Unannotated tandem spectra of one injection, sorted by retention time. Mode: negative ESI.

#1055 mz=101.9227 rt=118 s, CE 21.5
ProductMz  int
=====================
99.924     100
101.923    33

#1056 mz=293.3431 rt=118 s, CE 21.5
ProductMz  int
=====================
96.959     100

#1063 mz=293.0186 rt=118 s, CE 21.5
ProductMz  int
=====================
96.958     100

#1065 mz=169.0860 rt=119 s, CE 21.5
ProductMz  int
=====================
69.007     92
69.011     100
71.049     15
125.096    94
134.894    15
137.995    7
169.086    26

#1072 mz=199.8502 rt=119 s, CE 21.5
ProductMz  int
=====================
99.924     3
199.850    100

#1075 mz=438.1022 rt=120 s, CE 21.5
ProductMz  int
=====================
99.924     9
100.932    6
115.919    11
116.927    4
130.828    2
144.922    13
179.882    3
180.889    14
196.037    4
241.217    100
241.242    4
293.180    9
385.361    3
393.100    6
393.143    6
399.883    2

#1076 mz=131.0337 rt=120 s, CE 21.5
ProductMz  int
=====================
85.064     8
87.044     27
99.924     99
113.925    100

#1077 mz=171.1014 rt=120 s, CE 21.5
ProductMz  int
=====================
70.907     18
70.912     30
77.063     8
113.924    13
114.933    18
115.920    43
115.926    8
127.075    31
127.956    12
171.102    100

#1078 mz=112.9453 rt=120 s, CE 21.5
ProductMz  int
=====================
68.994     100
69.661     3

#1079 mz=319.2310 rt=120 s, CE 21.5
ProductMz  int
=====================
81.054     2
95.876     3
109.133    3
319.231    100

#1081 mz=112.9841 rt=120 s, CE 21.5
ProductMz  int
=====================
68.994     100
112.984    10

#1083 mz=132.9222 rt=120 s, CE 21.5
ProductMz  int
=====================
100.932    7
115.919    100
116.919    4
132.922    21

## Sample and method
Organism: Solanum lycopersicum
Acquired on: Thermo Q Exactive Plus Orbitrap
Strain: Moneymaker
Material: roots
Extract: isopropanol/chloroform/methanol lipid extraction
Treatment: control (no waterlogging)
Method: C30 reversed phase, negative mode
Run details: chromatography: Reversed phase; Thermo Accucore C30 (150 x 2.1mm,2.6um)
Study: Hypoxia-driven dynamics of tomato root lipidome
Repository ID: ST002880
